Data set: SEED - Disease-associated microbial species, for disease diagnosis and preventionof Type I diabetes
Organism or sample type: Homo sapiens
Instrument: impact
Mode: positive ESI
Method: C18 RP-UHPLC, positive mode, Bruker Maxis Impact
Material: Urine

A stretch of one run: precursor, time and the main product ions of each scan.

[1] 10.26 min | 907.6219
| m/z | rel. int. |
|---|---|
| 874.126 | 100 |
| 873.626 | 96 |
| 874.630 | 57 |
| 875.130 | 22 |
| 875.636 | 6 |
| 226.958 | 3 |
| 873.122 | 2 |

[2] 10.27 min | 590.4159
| m/z | rel. int. |
|---|---|
| 590.415 | 100 |
| 447.305 | 1 |
| 389.262 | 1 |

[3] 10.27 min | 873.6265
| m/z | rel. int. |
|---|---|
| 873.625 | 100 |
| 621.432 | 1 |
| 563.391 | 1 |
| 447.305 | 1 |
| 505.348 | 1 |

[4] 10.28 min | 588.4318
| m/z | rel. int. |
|---|---|
| 447.303 | 100 |
| 505.347 | 66 |
| 389.260 | 59 |
| 563.393 | 55 |
| 313.210 | 36 |
| 496.844 | 36 |
| 409.275 | 34 |
| 438.801 | 33 |
| 380.259 | 32 |
| 448.312 | 31 |
| 438.297 | 26 |
| 496.342 | 26 |

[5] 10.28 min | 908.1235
| m/z | rel. int. |
|---|---|
| 873.626 | 100 |
| 874.126 | 79 |
| 874.629 | 42 |
| 875.129 | 17 |
| 875.633 | 7 |
| 226.957 | 3 |

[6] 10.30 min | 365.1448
| m/z | rel. int. |
|---|---|
| 365.145 | 100 |
| 90.979 | 48 |
| 158.968 | 30 |
| 226.955 | 17 |
| 243.103 | 4 |
| 184.893 | 4 |
| 161.020 | 4 |

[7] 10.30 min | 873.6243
| m/z | rel. int. |
|---|---|
| 873.624 | 100 |
| 447.305 | 1 |
| 679.476 | 1 |
| 563.390 | 1 |
| 621.428 | 1 |
| 505.346 | 1 |

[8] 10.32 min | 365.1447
| m/z | rel. int. |
|---|---|
| 365.144 | 100 |
| 90.978 | 58 |
| 158.967 | 34 |
| 226.958 | 17 |
| 243.107 | 6 |
| 363.219 | 4 |
| 105.035 | 3 |

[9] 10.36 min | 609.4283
| m/z | rel. int. |
|---|---|
| 609.427 | 100 |
| 590.079 | 16 |
| 590.415 | 12 |
| 590.752 | 6 |
| 607.543 | 4 |
| 337.116 | 3 |
| 226.955 | 3 |
| 129.992 | 3 |
| 90.979 | 3 |
| 591.083 | 2 |
| 158.969 | 2 |
| 606.482 | 2 |
| 607.493 | 1 |
| 471.352 | 1 |
| 265.972 | 1 |
| 591.418 | 1 |
| 307.323 | 1 |
| 135.007 | 1 |

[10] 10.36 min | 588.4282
| m/z | rel. int. |
|---|---|
| 447.303 | 100 |
| 563.388 | 46 |
| 389.260 | 42 |
| 333.212 | 38 |
| 505.346 | 38 |
| 313.210 | 25 |
| 525.865 | 24 |
| 175.136 | 22 |
| 409.277 | 22 |

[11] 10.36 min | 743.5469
| m/z | rel. int. |
|---|---|
| 226.956 | 100 |
| 740.512 | 76 |
| 740.014 | 68 |
| 525.367 | 67 |
| 467.319 | 66 |
| 739.767 | 62 |
| 741.599 | 60 |
| 741.520 | 58 |
| 496.341 | 57 |
| 409.271 | 55 |
| 380.258 | 55 |
| 265.969 | 47 |
| 740.273 | 47 |
| 389.262 | 46 |
| 438.296 | 44 |
| 505.349 | 39 |
| 438.807 | 37 |
| 737.524 | 37 |

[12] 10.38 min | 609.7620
| m/z | rel. int. |
|---|---|
| 609.763 | 100 |
| 590.080 | 4 |
| 590.414 | 4 |
| 590.751 | 2 |
| 158.967 | 1 |
| 226.958 | 1 |
| 607.545 | 1 |
| 337.113 | 1 |
| 591.085 | 1 |
| 505.341 | 1 |
| 389.263 | 1 |
| 471.355 | 1 |
| 607.477 | 1 |
| 409.280 | 1 |
| 90.978 | 1 |
| 447.304 | 1 |
| 200.958 | 1 |
| 267.161 | 1 |

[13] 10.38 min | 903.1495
| m/z | rel. int. |
|---|---|
| 903.148 | 100 |
| 873.624 | 15 |
| 874.129 | 11 |
| 874.632 | 4 |
| 901.648 | 4 |
| 226.960 | 2 |
| 875.129 | 2 |
| 899.986 | 1 |
| 880.637 | 1 |
| 880.971 | 1 |
| 900.314 | 1 |
| 679.473 | 1 |
| 621.437 | 1 |
| 737.518 | 1 |
| 900.653 | 1 |
| 447.305 | 1 |
| 880.297 | 1 |
| 362.938 | 1 |

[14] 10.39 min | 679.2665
| m/z | rel. int. |
|---|---|
| 365.145 | 100 |
| 337.113 | 49 |
| 366.147 | 25 |
| 677.522 | 19 |
| 338.117 | 8 |
| 677.474 | 6 |
| 367.150 | 4 |
| 158.967 | 3 |
| 226.955 | 3 |

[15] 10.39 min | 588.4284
| m/z | rel. int. |
|---|---|
| 226.957 | 100 |
| 585.385 | 79 |
| 216.927 | 72 |
| 158.965 | 69 |
| 389.262 | 60 |
| 90.981 | 60 |
| 204.107 | 51 |
| 305.180 | 50 |
| 586.406 | 48 |

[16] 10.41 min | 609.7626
| m/z | rel. int. |
|---|---|
| 609.763 | 100 |
| 590.078 | 1 |
| 447.305 | 1 |
| 590.743 | 1 |
| 590.413 | 1 |
| 607.544 | 1 |
| 471.352 | 1 |
| 389.261 | 1 |

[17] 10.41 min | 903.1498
| m/z | rel. int. |
|---|---|
| 903.148 | 100 |
| 901.643 | 3 |
| 873.623 | 3 |
| 874.127 | 3 |
| 563.391 | 1 |
| 505.347 | 1 |
| 226.957 | 1 |
| 874.626 | 1 |
| 737.520 | 1 |
| 621.430 | 1 |
| 117.094 | 1 |
| 900.652 | 1 |
| 899.647 | 1 |
| 447.309 | 1 |
| 880.631 | 1 |

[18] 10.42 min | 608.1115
| m/z | rel. int. |
|---|---|
| 447.304 | 100 |
| 226.957 | 92 |
| 389.259 | 82 |
| 471.359 | 74 |
| 265.972 | 72 |
| 505.346 | 70 |
| 605.433 | 65 |
| 158.967 | 59 |
| 563.390 | 51 |
| 331.219 | 45 |
| 467.318 | 43 |
| 380.257 | 41 |
| 129.990 | 40 |
| 337.111 | 39 |
| 590.080 | 36 |
| 438.299 | 33 |

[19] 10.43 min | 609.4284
| m/z | rel. int. |
|---|---|
| 609.428 | 100 |
| 447.300 | 1 |

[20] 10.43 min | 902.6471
| m/z | rel. int. |
|---|---|
| 902.646 | 100 |
| 621.434 | 1 |
| 563.391 | 1 |
| 505.343 | 1 |
| 873.625 | 1 |
| 737.517 | 1 |
| 679.477 | 1 |
| 226.958 | 1 |
| 900.642 | 1 |
| 447.303 | 1 |

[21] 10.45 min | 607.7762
| m/z | rel. int. |
|---|---|
| 447.302 | 100 |
| 563.392 | 80 |
| 265.968 | 68 |
| 505.348 | 66 |
| 467.319 | 63 |
| 389.257 | 62 |
| 226.956 | 58 |
| 438.300 | 48 |
| 158.968 | 48 |
| 409.284 | 46 |
| 438.797 | 44 |
| 380.253 | 43 |
| 604.542 | 39 |
| 496.345 | 37 |
| 371.251 | 37 |
| 605.431 | 35 |

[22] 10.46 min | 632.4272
| m/z | rel. int. |
|---|---|
| 609.763 | 100 |
| 609.427 | 84 |
| 610.096 | 65 |
| 226.957 | 29 |
| 610.431 | 26 |
| 158.968 | 12 |
| 610.764 | 10 |
| 90.979 | 5 |
| 362.935 | 3 |
| 629.448 | 2 |
| 609.643 | 2 |

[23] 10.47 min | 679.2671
| m/z | rel. int. |
|---|---|
| 365.145 | 100 |
| 337.112 | 46 |
| 366.148 | 20 |
| 338.116 | 11 |
| 677.531 | 5 |
| 677.483 | 4 |
| 367.152 | 4 |
| 226.956 | 3 |
| 216.930 | 3 |
| 609.426 | 2 |

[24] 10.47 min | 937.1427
| m/z | rel. int. |
|---|---|
| 902.644 | 100 |
| 903.146 | 86 |
| 903.648 | 53 |
| 904.150 | 23 |
| 904.654 | 8 |
| 905.154 | 2 |

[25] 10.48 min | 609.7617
| m/z | rel. int. |
|---|---|
| 609.762 | 100 |
| 447.301 | 1 |

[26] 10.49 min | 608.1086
| m/z | rel. int. |
|---|---|
| 447.301 | 100 |
| 505.346 | 85 |
| 563.389 | 82 |
| 389.255 | 58 |
| 525.365 | 54 |
| 496.338 | 53 |
| 265.968 | 46 |
| 331.215 | 45 |
| 175.138 | 44 |
| 467.321 | 44 |
| 605.444 | 42 |
| 438.295 | 42 |
| 186.130 | 39 |
| 129.990 | 39 |
| 226.957 | 38 |
| 313.205 | 38 |
| 380.253 | 37 |
| 158.967 | 37 |

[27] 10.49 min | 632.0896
| m/z | rel. int. |
|---|---|
| 609.762 | 100 |
| 609.427 | 93 |
| 610.097 | 70 |
| 226.957 | 26 |
| 610.431 | 26 |
| 158.967 | 10 |
| 610.766 | 9 |
| 628.777 | 5 |
| 90.978 | 4 |
| 629.483 | 3 |
| 629.111 | 3 |
| 629.427 | 2 |
| 629.779 | 2 |
| 608.754 | 2 |

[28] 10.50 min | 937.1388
| m/z | rel. int. |
|---|---|
| 902.645 | 100 |
| 903.146 | 86 |
| 903.648 | 51 |
| 904.149 | 19 |
| 904.651 | 8 |

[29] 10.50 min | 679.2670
| m/z | rel. int. |
|---|---|
| 365.144 | 100 |
| 337.113 | 50 |
| 366.148 | 27 |
| 338.114 | 11 |
| 677.514 | 6 |
| 609.430 | 4 |
| 367.151 | 4 |
| 677.438 | 3 |
| 226.958 | 2 |
| 158.970 | 2 |
| 610.095 | 2 |

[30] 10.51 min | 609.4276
| m/z | rel. int. |
|---|---|
| 609.762 | 100 |
| 609.427 | 92 |
| 609.091 | 1 |
| 608.757 | 1 |

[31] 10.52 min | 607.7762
| m/z | rel. int. |
|---|---|
| 447.301 | 100 |
| 505.345 | 80 |
| 389.261 | 71 |
| 563.389 | 67 |
| 438.298 | 51 |
| 467.320 | 49 |
| 409.279 | 43 |
| 380.256 | 39 |
| 313.205 | 39 |
| 226.956 | 37 |
| 506.353 | 33 |
| 175.135 | 30 |
| 605.520 | 29 |
| 605.458 | 27 |

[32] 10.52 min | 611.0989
| m/z | rel. int. |
|---|---|
| 609.427 | 100 |

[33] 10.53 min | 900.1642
| m/z | rel. int. |
|---|---|
| 621.432 | 100 |
| 737.517 | 97 |
| 679.473 | 96 |
| 563.387 | 77 |
| 505.348 | 75 |
| 795.565 | 71 |
| 447.301 | 67 |
| 389.257 | 66 |
| 226.959 | 65 |
| 117.094 | 60 |
| 680.477 | 58 |
| 853.603 | 52 |
| 175.138 | 48 |
| 157.126 | 43 |
| 738.517 | 41 |
| 796.565 | 36 |
| 186.129 | 35 |
| 622.435 | 34 |

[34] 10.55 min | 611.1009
| m/z | rel. int. |
|---|---|
| 609.427 | 100 |

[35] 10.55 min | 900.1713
| m/z | rel. int. |
|---|---|
| 679.474 | 100 |
| 505.344 | 99 |
| 621.430 | 94 |
| 447.303 | 90 |
| 737.519 | 76 |
| 563.387 | 75 |
| 853.599 | 70 |
| 389.260 | 68 |
| 795.566 | 67 |
| 175.137 | 60 |
| 226.957 | 50 |
| 186.131 | 50 |
| 233.180 | 47 |
| 622.431 | 46 |
| 157.107 | 42 |
| 900.169 | 41 |
| 680.479 | 37 |
| 738.519 | 36 |

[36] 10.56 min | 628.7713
| m/z | rel. int. |
|---|---|
| 609.427 | 100 |
| 609.764 | 94 |
| 628.775 | 53 |
| 610.095 | 46 |
| 317.181 | 27 |
| 610.429 | 15 |
| 610.764 | 7 |
| 318.183 | 5 |
| 625.524 | 4 |
| 626.515 | 4 |
| 226.958 | 4 |
| 218.923 | 3 |
| 158.968 | 3 |
| 609.679 | 3 |
| 609.312 | 3 |
| 625.448 | 3 |

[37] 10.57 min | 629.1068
| m/z | rel. int. |
|---|---|
| 609.427 | 100 |
| 609.762 | 84 |
| 629.109 | 67 |
| 610.095 | 38 |
| 317.181 | 27 |
| 610.430 | 20 |
| 318.180 | 6 |
| 226.956 | 5 |
| 610.766 | 4 |
| 626.518 | 4 |
| 218.924 | 4 |
| 90.979 | 3 |
| 627.492 | 3 |

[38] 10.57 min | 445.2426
| m/z | rel. int. |
|---|---|
| 443.344 | 100 |
| 445.239 | 10 |
| 389.176 | 7 |
| 315.104 | 4 |
| 259.035 | 4 |
| 179.071 | 4 |
| 226.958 | 3 |
| 158.969 | 3 |
| 443.248 | 3 |
| 333.117 | 3 |
| 107.969 | 3 |
| 240.930 | 2 |

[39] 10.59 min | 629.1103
| m/z | rel. int. |
|---|---|
| 629.109 | 100 |
| 609.427 | 28 |
| 609.761 | 20 |
| 610.099 | 13 |
| 317.180 | 11 |
| 610.427 | 4 |
| 226.956 | 3 |
| 626.520 | 2 |
| 318.182 | 2 |
| 218.926 | 2 |
| 625.518 | 1 |
| 158.968 | 1 |
| 609.690 | 1 |
| 610.770 | 1 |
| 505.349 | 1 |
| 627.546 | 1 |
| 621.427 | 1 |
| 409.274 | 1 |

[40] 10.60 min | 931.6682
| m/z | rel. int. |
|---|---|
| 931.666 | 100 |
| 902.646 | 43 |
| 903.144 | 31 |
| 903.648 | 14 |
| 929.344 | 2 |
| 226.955 | 2 |
| 904.133 | 2 |
| 621.443 | 2 |
| 929.674 | 2 |
| 792.626 | 1 |
| 186.127 | 1 |
| 793.621 | 1 |
| 737.506 | 1 |
| 903.025 | 1 |
| 930.005 | 1 |
| 902.806 | 1 |
| 216.933 | 1 |

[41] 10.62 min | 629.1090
| m/z | rel. int. |
|---|---|
| 629.109 | 100 |
| 609.427 | 6 |
| 609.758 | 4 |
| 610.098 | 2 |
| 317.179 | 2 |
| 158.967 | 1 |
| 226.956 | 1 |
| 610.428 | 1 |
| 218.926 | 1 |
| 563.387 | 1 |
| 409.280 | 1 |
| 610.764 | 1 |
| 447.303 | 1 |
| 389.259 | 1 |
| 621.437 | 1 |
| 626.509 | 1 |

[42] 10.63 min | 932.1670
| m/z | rel. int. |
|---|---|
| 932.168 | 100 |
| 903.146 | 15 |
| 902.645 | 13 |
| 903.643 | 6 |
| 930.659 | 4 |
| 226.956 | 2 |
| 904.147 | 1 |
| 929.322 | 1 |
| 792.605 | 1 |
| 928.986 | 1 |
| 505.339 | 1 |
| 930.582 | 1 |
| 563.377 | 1 |
| 929.671 | 1 |
| 99.081 | 1 |
| 929.971 | 1 |
| 795.538 | 1 |

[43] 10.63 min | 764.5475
| m/z | rel. int. |
|---|---|
| 764.543 | 100 |
| 745.197 | 27 |
| 744.857 | 25 |
| 761.536 | 17 |
| 745.531 | 14 |
| 226.955 | 13 |
| 761.287 | 12 |
| 762.034 | 9 |
| 761.782 | 7 |
| 745.867 | 6 |
| 216.929 | 5 |
| 750.536 | 5 |
| 762.527 | 5 |
| 158.969 | 4 |
| 699.512 | 4 |
| 762.284 | 4 |
| 761.035 | 4 |
| 746.201 | 4 |

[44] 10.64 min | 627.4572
| m/z | rel. int. |
|---|---|
| 609.424 | 100 |
| 226.957 | 71 |
| 625.518 | 58 |
| 216.927 | 51 |
| 317.179 | 50 |
| 609.766 | 40 |
| 610.099 | 39 |
| 447.305 | 32 |
| 505.347 | 28 |
| 409.276 | 28 |
| 389.259 | 25 |
| 625.438 | 25 |
| 158.966 | 23 |
| 621.431 | 23 |
| 624.449 | 23 |
| 90.979 | 21 |
| 380.258 | 19 |
| 117.093 | 19 |

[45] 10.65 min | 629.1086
| m/z | rel. int. |
|---|---|
| 629.109 | 100 |
| 609.762 | 1 |
| 609.426 | 1 |
| 317.180 | 1 |
| 447.302 | 1 |
| 389.259 | 1 |

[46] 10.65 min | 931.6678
| m/z | rel. int. |
|---|---|
| 931.664 | 100 |
| 902.640 | 3 |
| 903.143 | 2 |
| 563.387 | 1 |
| 737.526 | 1 |
| 226.957 | 1 |
| 621.429 | 1 |
| 903.651 | 1 |
| 795.562 | 1 |
| 928.976 | 1 |
| 505.346 | 1 |
| 389.258 | 1 |
| 447.301 | 1 |
| 186.129 | 1 |

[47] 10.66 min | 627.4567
| m/z | rel. int. |
|---|---|
| 226.956 | 100 |
| 609.421 | 54 |
| 625.513 | 52 |
| 438.295 | 51 |
| 447.303 | 47 |
| 317.175 | 47 |
| 380.257 | 44 |
| 609.756 | 44 |
| 389.258 | 42 |
| 216.926 | 39 |
| 158.969 | 38 |
| 409.277 | 37 |
| 621.432 | 32 |
| 467.321 | 30 |
| 563.387 | 28 |
| 496.341 | 26 |
| 175.138 | 26 |
| 624.423 | 26 |

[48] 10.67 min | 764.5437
| m/z | rel. int. |
|---|---|
| 764.543 | 100 |
| 745.195 | 20 |
| 745.531 | 16 |
| 744.862 | 15 |
| 761.534 | 14 |
| 226.956 | 13 |
| 761.787 | 7 |
| 762.032 | 7 |
| 761.282 | 6 |
| 762.530 | 5 |
| 762.278 | 4 |
| 216.931 | 4 |
| 761.031 | 4 |
| 745.871 | 3 |
| 762.780 | 3 |
| 750.527 | 3 |
| 699.506 | 3 |
| 746.198 | 3 |

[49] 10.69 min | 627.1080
| m/z | rel. int. |
|---|---|
| 226.950 | 100 |
| 621.411 | 83 |
| 447.289 | 75 |
| 317.171 | 73 |
| 389.249 | 71 |
| 438.287 | 71 |
| 563.372 | 70 |
| 216.922 | 68 |
| 505.330 | 67 |
| 467.309 | 47 |
| 409.265 | 44 |
| 158.963 | 43 |
| 625.495 | 43 |
| 175.132 | 35 |
| 409.766 | 35 |
| 117.090 | 33 |
| 380.242 | 31 |

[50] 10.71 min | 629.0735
| m/z | rel. int. |
|---|---|
| 629.073 | 100 |
| 628.739 | 90 |
| 629.408 | 66 |
| 628.402 | 2 |
| 628.066 | 2 |

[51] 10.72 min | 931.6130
| m/z | rel. int. |
|---|---|
| 931.614 | 100 |
| 563.357 | 1 |
| 679.436 | 1 |
| 621.396 | 1 |

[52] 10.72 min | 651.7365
| m/z | rel. int. |
|---|---|
| 629.074 | 100 |
| 628.740 | 95 |
| 337.094 | 78 |
| 629.408 | 62 |
| 629.743 | 32 |
| 338.096 | 15 |
| 630.077 | 10 |
| 630.411 | 4 |
| 226.946 | 3 |
| 649.612 | 2 |
| 628.922 | 2 |

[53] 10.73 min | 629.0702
| m/z | rel. int. |
|---|---|
| 629.070 | 100 |
| 628.736 | 90 |
| 629.405 | 66 |
| 628.399 | 1 |
| 628.064 | 1 |

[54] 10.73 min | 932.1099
| m/z | rel. int. |
|---|---|
| 932.111 | 100 |
| 930.600 | 1 |
| 563.351 | 1 |
| 679.434 | 1 |
| 737.473 | 1 |

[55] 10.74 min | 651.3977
| m/z | rel. int. |
|---|---|
| 629.071 | 100 |
| 628.736 | 86 |
| 629.405 | 66 |
| 337.092 | 51 |
| 629.740 | 25 |
| 338.094 | 11 |
| 630.074 | 9 |
| 226.944 | 3 |
| 648.413 | 3 |

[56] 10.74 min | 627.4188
| m/z | rel. int. |
|---|---|
| 226.943 | 100 |
| 389.237 | 96 |
| 447.274 | 84 |
| 621.388 | 79 |
| 505.311 | 67 |
| 467.291 | 63 |
| 438.274 | 62 |
| 563.357 | 62 |
| 409.250 | 52 |
| 496.310 | 51 |
| 117.086 | 42 |
| 216.915 | 38 |
| 625.476 | 36 |
| 175.126 | 36 |
| 448.277 | 35 |
| 158.959 | 34 |
| 622.395 | 34 |
| 380.231 | 32 |

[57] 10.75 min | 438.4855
| m/z | rel. int. |
|---|---|
| 438.486 | 100 |
| 436.378 | 4 |
| 436.262 | 2 |

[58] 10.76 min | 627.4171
| m/z | rel. int. |
|---|---|
| 621.391 | 100 |
| 447.275 | 99 |
| 563.352 | 95 |
| 389.236 | 85 |
| 505.313 | 80 |
| 409.247 | 65 |
| 467.290 | 63 |
| 438.270 | 62 |
| 216.914 | 48 |
| 380.230 | 48 |
| 226.942 | 48 |
| 438.771 | 45 |
| 313.188 | 41 |
| 158.958 | 41 |
| 496.308 | 38 |
| 525.328 | 37 |
| 331.195 | 35 |
| 409.750 | 34 |

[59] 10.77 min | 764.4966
| m/z | rel. int. |
|---|---|
| 764.496 | 100 |
| 226.942 | 5 |
| 761.735 | 4 |
| 761.491 | 4 |
| 761.974 | 3 |
| 745.149 | 3 |
| 761.230 | 2 |
| 745.480 | 2 |
| 158.957 | 2 |
| 750.726 | 2 |
| 744.814 | 2 |
| 216.912 | 2 |
| 750.484 | 1 |
| 362.910 | 1 |
| 750.975 | 1 |
| 751.228 | 1 |
| 760.981 | 1 |
| 762.490 | 1 |

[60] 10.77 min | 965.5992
| m/z | rel. int. |
|---|---|
| 931.605 | 100 |
| 932.107 | 94 |
| 932.609 | 61 |
| 933.111 | 26 |
| 933.610 | 8 |
| 226.943 | 3 |
| 934.114 | 3 |
| 961.625 | 2 |
| 932.499 | 2 |

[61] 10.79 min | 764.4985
| m/z | rel. int. |
|---|---|
| 764.496 | 100 |
| 226.944 | 4 |
| 761.488 | 4 |
| 761.237 | 3 |
| 761.733 | 3 |
| 745.146 | 3 |
| 761.979 | 3 |
| 760.981 | 2 |
| 744.825 | 2 |
| 216.913 | 2 |
| 750.231 | 1 |
| 762.227 | 1 |
| 750.726 | 1 |
| 218.911 | 1 |
| 158.956 | 1 |
| 745.474 | 1 |
| 750.474 | 1 |
| 762.566 | 1 |

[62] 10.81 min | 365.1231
| m/z | rel. int. |
|---|---|
| 365.124 | 100 |
| 90.973 | 55 |
| 158.958 | 33 |
| 226.942 | 13 |
| 243.091 | 8 |
| 161.013 | 4 |
| 363.194 | 2 |
| 105.033 | 2 |
| 363.152 | 2 |
| 184.883 | 2 |

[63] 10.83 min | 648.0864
| m/z | rel. int. |
|---|---|
| 648.084 | 100 |
| 629.073 | 74 |
| 628.739 | 71 |
| 337.094 | 65 |
| 629.408 | 39 |
| 629.741 | 15 |
| 338.096 | 9 |
| 630.074 | 4 |
| 226.942 | 3 |
| 158.958 | 2 |
| 645.460 | 2 |

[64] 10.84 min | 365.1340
| m/z | rel. int. |
|---|---|
| 365.134 | 100 |
| 90.976 | 51 |
| 158.963 | 23 |
| 226.952 | 13 |
| 243.095 | 5 |
| 363.215 | 4 |
| 105.034 | 3 |
| 363.177 | 3 |

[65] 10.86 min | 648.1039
| m/z | rel. int. |
|---|---|
| 648.104 | 100 |
| 337.103 | 27 |
| 628.758 | 24 |
| 629.092 | 22 |
| 629.425 | 13 |
| 629.761 | 4 |
| 338.106 | 4 |
| 226.950 | 2 |
| 630.091 | 2 |
| 629.350 | 1 |
| 389.251 | 1 |

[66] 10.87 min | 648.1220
| m/z | rel. int. |
|---|---|
| 648.121 | 100 |
| 337.111 | 25 |
| 629.108 | 16 |
| 628.774 | 15 |
| 629.442 | 8 |
| 338.114 | 5 |
| 629.777 | 3 |
| 226.958 | 1 |
| 630.111 | 1 |
| 467.319 | 1 |
| 158.968 | 1 |
| 351.234 | 1 |
| 505.351 | 1 |

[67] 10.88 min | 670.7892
| m/z | rel. int. |
|---|---|
| 648.456 | 100 |
| 648.121 | 79 |
| 648.789 | 60 |
| 649.124 | 33 |
| 628.773 | 10 |
| 649.460 | 10 |
| 265.968 | 9 |
| 226.956 | 9 |
| 629.108 | 6 |
| 629.440 | 6 |
| 158.970 | 6 |
| 647.446 | 4 |
| 129.990 | 4 |
| 647.785 | 4 |
| 606.556 | 3 |
| 648.044 | 3 |
| 197.981 | 2 |
| 649.786 | 2 |

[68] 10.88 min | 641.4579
| m/z | rel. int. |
|---|---|
| 638.439 | 100 |
| 638.106 | 70 |
| 638.777 | 59 |
| 639.110 | 26 |
| 447.302 | 20 |
| 438.293 | 19 |
| 389.259 | 19 |
| 639.405 | 18 |
| 505.341 | 16 |
| 325.205 | 15 |
| 563.386 | 15 |
| 467.828 | 13 |
| 525.362 | 13 |
| 331.223 | 12 |
| 380.257 | 11 |
| 337.113 | 10 |
| 621.431 | 10 |
| 409.279 | 10 |

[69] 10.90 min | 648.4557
| m/z | rel. int. |
|---|---|
| 648.456 | 100 |
| 337.112 | 11 |
| 628.776 | 4 |
| 629.109 | 3 |
| 338.115 | 1 |
| 629.440 | 1 |
| 629.777 | 1 |
| 389.256 | 1 |

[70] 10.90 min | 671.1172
| m/z | rel. int. |
|---|---|
| 648.455 | 100 |
| 648.120 | 95 |
| 648.789 | 68 |
| 649.125 | 33 |
| 649.460 | 11 |
| 226.957 | 6 |
| 647.446 | 5 |
| 647.786 | 5 |
| 629.104 | 5 |
| 265.966 | 4 |
| 158.968 | 3 |
| 629.451 | 2 |
| 649.798 | 2 |
| 628.773 | 2 |
| 129.989 | 2 |
| 648.628 | 2 |
| 606.552 | 2 |

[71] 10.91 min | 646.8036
| m/z | rel. int. |
|---|---|
| 337.112 | 100 |
| 628.778 | 27 |
| 629.106 | 23 |
| 629.443 | 13 |
| 505.341 | 11 |
| 447.302 | 9 |
| 621.429 | 9 |
| 438.297 | 8 |
| 496.339 | 8 |
| 389.258 | 7 |
| 467.318 | 7 |
| 563.383 | 6 |
| 351.234 | 6 |
| 380.253 | 6 |
| 175.136 | 6 |
| 409.277 | 6 |
| 338.114 | 5 |
| 371.243 | 5 |

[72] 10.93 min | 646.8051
| m/z | rel. int. |
|---|---|
| 337.111 | 100 |
| 628.771 | 17 |
| 447.303 | 13 |
| 438.296 | 12 |
| 629.109 | 11 |
| 563.390 | 9 |
| 505.349 | 9 |
| 621.436 | 8 |
| 226.955 | 8 |
| 409.277 | 8 |
| 389.258 | 8 |
| 629.436 | 7 |
| 338.114 | 7 |
| 467.819 | 7 |
| 496.333 | 6 |
| 380.252 | 6 |
| 467.312 | 6 |
| 646.805 | 5 |

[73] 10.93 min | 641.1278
| m/z | rel. int. |
|---|---|
| 638.107 | 100 |
| 638.441 | 93 |
| 638.775 | 51 |
| 639.112 | 32 |
| 447.300 | 31 |
| 409.275 | 31 |
| 438.297 | 29 |
| 467.318 | 26 |
| 496.342 | 25 |
| 380.257 | 24 |
| 389.256 | 18 |
| 438.796 | 17 |
| 639.437 | 16 |
| 496.844 | 15 |
| 226.954 | 15 |
| 313.204 | 15 |
| 409.780 | 15 |
| 175.136 | 13 |

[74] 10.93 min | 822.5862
| m/z | rel. int. |
|---|---|
| 822.587 | 100 |
| 226.955 | 8 |
| 820.318 | 7 |
| 819.830 | 7 |
| 820.067 | 6 |
| 819.585 | 5 |
| 764.542 | 5 |
| 820.586 | 5 |
| 764.877 | 5 |
| 820.816 | 5 |
| 809.310 | 3 |
| 764.209 | 3 |
| 648.459 | 2 |
| 158.968 | 2 |
| 809.046 | 2 |
| 808.543 | 2 |
| 765.221 | 2 |
| 787.048 | 2 |
